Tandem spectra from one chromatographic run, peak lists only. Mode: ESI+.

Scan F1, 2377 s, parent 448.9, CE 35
287.1	100

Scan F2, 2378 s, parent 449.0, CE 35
287.1	100

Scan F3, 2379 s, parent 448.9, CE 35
287.1	100

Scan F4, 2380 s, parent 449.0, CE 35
287.1	100

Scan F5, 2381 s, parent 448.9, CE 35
287.1	100

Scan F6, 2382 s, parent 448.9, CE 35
287.2	100

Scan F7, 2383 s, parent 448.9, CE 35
287.1	100

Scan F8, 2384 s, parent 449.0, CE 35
287.1	100

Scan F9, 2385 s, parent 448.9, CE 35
287.1	100

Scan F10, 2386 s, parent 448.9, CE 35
287.1	100

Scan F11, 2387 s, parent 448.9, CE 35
287.1	100

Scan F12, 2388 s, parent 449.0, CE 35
287.1	100

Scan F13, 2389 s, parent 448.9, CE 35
287.1	100

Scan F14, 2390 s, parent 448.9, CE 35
287.1	100

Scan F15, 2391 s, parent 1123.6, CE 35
863.4	3
994.5	8
1037.7	4
1065.7	100
1066.6	67
1067.7	20
1095.6	4
1105.6	24
1106.7	17
1107.8	5

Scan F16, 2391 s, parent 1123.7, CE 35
994.6	6
995.7	4
1037.6	5
1065.6	100
1066.6	58
1067.7	18
1095.6	4
1105.6	27
1106.7	16
1107.8	6

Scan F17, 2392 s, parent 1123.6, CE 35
994.6	6
995.6	4
1037.7	4
1065.6	100
1066.6	54
1067.7	17
1095.6	3
1105.7	23
1106.7	13
1107.7	5

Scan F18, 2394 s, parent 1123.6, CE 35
994.6	7
995.6	5
1037.6	4
1065.7	100
1066.7	58
1067.6	17
1095.6	3
1105.7	22
1106.7	16
1107.7	6

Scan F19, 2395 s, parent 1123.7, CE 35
994.6	7
995.6	5
1037.7	4
1065.7	100
1066.6	57
1067.6	19
1095.7	3
1105.7	21
1106.7	16
1107.7	5

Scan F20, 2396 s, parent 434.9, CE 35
303.1	100
304.2	4

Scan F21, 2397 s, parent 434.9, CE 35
303.1	100
304.1	2

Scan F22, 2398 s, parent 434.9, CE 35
303.1	100
304.0	4

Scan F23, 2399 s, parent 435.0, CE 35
303.1	100
304.1	3

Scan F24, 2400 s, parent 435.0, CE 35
303.1	100
304.1	3

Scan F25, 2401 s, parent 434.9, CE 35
303.1	100
304.2	4

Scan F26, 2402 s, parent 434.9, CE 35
303.2	100

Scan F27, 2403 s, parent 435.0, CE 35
303.1	100
304.1	5

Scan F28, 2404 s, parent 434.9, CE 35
303.0	100
304.2	3

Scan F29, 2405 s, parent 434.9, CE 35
303.1	100
304.1	2

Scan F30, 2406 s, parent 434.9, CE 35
303.1	100
304.1	3

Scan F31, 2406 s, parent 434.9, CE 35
303.1	100

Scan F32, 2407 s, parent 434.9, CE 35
303.1	100
304.1	2

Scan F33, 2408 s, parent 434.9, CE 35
303.1	100
304.2	5

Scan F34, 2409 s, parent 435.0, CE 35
303.1	100
304.1	5

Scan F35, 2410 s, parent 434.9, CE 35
303.1	100
304.2	2

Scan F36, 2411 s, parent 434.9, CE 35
303.1	100
304.2	3

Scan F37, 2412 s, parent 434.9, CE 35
303.1	100
304.0	3

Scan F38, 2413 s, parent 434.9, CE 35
303.1	100
304.1	3

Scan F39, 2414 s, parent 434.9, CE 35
303.1	100
304.2	3

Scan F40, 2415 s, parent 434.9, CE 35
303.1	100
304.1	6

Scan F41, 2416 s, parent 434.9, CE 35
303.1	100
304.2	2

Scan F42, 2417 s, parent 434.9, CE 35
303.1	100
304.1	3

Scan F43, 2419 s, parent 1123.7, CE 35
994.6	7
995.6	4
1037.7	3
1065.6	100
1066.7	59
1067.7	21
1095.5	3
1105.7	23
1106.7	16
1107.8	5

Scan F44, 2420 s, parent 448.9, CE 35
287.1	100

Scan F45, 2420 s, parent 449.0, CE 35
287.1	100

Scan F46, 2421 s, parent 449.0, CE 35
287.1	100

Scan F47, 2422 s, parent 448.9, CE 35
287.1	100

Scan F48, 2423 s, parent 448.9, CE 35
287.1	100

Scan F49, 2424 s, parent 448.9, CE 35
287.1	100

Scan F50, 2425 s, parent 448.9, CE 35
287.1	100

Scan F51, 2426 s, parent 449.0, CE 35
287.1	100

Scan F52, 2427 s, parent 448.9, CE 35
287.1	100

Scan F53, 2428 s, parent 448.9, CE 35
287.1	100

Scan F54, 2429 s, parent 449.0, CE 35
287.2	100
288.1	3

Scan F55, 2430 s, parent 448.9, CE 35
287.1	100

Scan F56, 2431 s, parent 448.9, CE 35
287.1	100

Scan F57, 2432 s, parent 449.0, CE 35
287.1	100

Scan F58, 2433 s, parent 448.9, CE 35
287.1	100

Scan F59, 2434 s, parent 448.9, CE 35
287.2	100

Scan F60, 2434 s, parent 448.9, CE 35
287.1	100

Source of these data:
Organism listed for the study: Lotus japonicus
Instrument: LTQ-FT (Thermo Fisher Scientific)
Run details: tissue: flower; organism: Lotus japonicus; ecotype: B-129
Study: Metabolic profiling of flavonoids in Lotus japonicus
